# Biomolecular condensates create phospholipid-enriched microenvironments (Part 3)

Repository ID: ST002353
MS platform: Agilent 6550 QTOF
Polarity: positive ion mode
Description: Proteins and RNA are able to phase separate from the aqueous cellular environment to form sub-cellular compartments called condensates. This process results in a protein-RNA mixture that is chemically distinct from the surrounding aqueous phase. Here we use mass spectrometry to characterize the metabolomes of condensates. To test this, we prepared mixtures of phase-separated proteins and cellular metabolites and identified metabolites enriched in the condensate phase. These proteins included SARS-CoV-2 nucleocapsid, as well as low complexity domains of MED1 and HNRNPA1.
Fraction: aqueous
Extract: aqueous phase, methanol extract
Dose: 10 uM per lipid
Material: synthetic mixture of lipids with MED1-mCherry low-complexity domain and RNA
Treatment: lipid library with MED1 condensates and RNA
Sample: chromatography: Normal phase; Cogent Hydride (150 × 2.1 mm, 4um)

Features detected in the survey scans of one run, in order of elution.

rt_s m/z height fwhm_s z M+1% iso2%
525 236.096 6.9e3 32 - - -
525 764.376 6.2e3 9 - - -
525 362.059 4.7e3 14 - - -
525 337.236 4.6e3 6 - - -
525 558.100 4.3e3 7 - - -
525 580.131 3.8e3 7 - - -
525 281.208 3.8e3 8 - - -
526 277.103 3.4e4 13 1 16 -
526 155.082 2.2e4 15 - - -
526 58.064 5.3e3 10 - - -
527 160.043 3.6e4 10 - - -
527 388.094 2.0e4 12 1 27 -
527 211.072 1.6e4 9 - - -
527 86.006 9.0e3 9 - - -
527 520.124 8.6e3 10 - - -
527 702.306 7.9e3 8 - - -
527 753.198 5.4e3 5 - - -
527 281.138 5.3e3 19 - - -
527 510.202 5.1e3 4 - - -
528 675.306 3.6e4 9 - - -
528 731.216 3.3e4 7 1 39 17
528 642.285 1.7e4 9 1 40 -
528 742.394 1.5e4 13 1 42 -
528 305.096 1.4e4 9 - - -
528 719.332 1.4e4 9 1 56 -
528 424.165 1.0e4 7 - - -
528 378.112 1.0e4 10 - - -
528 680.497 6.7e3 6 - - -
528 444.089 6.2e3 7 - - -
528 559.094 5.9e3 7 - - -
528 167.080 5.2e3 31 - - -
528 537.201 4.4e3 6 - - -
528 747.479 4.0e3 9 - - -
528 907.502 3.7e3 4 - - -
528 265.145 3.7e3 6 - - -
529 644.426 9.8e3 11 - - -
529 284.128 6.1e3 6 - - -
529 299.193 4.8e3 6 - - -
529 328.111 4.5e3 6 - - -
530 226.075 7.4e3 9 - - -
530 148.096 5.6e3 10 - - -
531 144.066 1.0e4 16 - - -
531 202.180 6.8e3 11 - - -
531 384.122 6.7e3 9 - - -
531 778.399 6.5e3 9 - - -
531 714.123 5.7e3 7 - - -
531 214.146 4.2e3 10 - - -
532 612.092 5.0e3 7 - - -
532 201.149 4.5e3 9 - - -
533 380.127 2.8e4 9 1 22 -
533 287.228 1.1e4 48 - - -
533 410.219 1.1e4 15 - - -
533 153.093 6.9e3 38 - - -
533 444.224 5.9e3 6 - - -
533 242.218 4.6e3 21 - - -
534 510.319 2.6e4 10 1 27 -
534 426.213 1.2e4 12 - - -
534 250.181 8.3e3 48 - - -
534 777.546 6.3e3 15 2 96 -
534 228.161 5.2e3 25 - - -
534 472.327 4.8e3 6 - - -
534 139.089 4.7e3 10 - - -
535 301.213 1.5e4 78 - - -
535 215.067 1.3e4 10 - - -
535 195.129 8.2e3 8 - - -
535 208.132 7.6e3 29 - - -
535 358.219 5.8e3 10 - - -
535 210.155 5.5e3 14 - - -
535 42.032 4.7e3 17 - - -
535 192.101 4.4e3 9 - - -
536 114.066 4.1e4 12 - - -
536 813.573 1.1e4 15 2 88 -
536 276.190 9.8e3 18 - - -
536 314.265 8.0e3 13 - - -
536 170.118 7.8e3 46 - - -
536 229.143 7.4e3 24 - - -
536 199.136 7.3e3 36 - - -
536 104.070 6.5e3 11 - - -
536 376.212 6.3e3 15 - - -
536 279.195 6.2e3 8 - - -
536 406.235 5.8e3 5 - - -
536 371.005 5.6e3 9 - - -
536 265.214 5.6e3 25 - - -
536 247.130 5.1e3 18 - - -
536 460.272 4.8e3 6 - - -
536 384.337 4.7e3 9 - - -
536 297.206 4.5e3 16 - - -
536 385.130 4.4e3 14 - - -
537 249.221 1.8e4 97 - - -
537 385.310 1.1e4 11 - - -
537 341.198 1.0e4 60 - - -
537 259.159 7.4e3 46 - - -
537 355.321 7.4e3 12 - - -
537 334.172 6.9e3 38 - - -
537 231.158 6.3e3 12 - - -
537 356.315 5.9e3 11 - - -
537 251.132 5.5e3 18 - - -
537 258.209 5.2e3 33 - - -
537 236.201 4.5e3 10 - - -
537 240.164 4.4e3 23 - - -
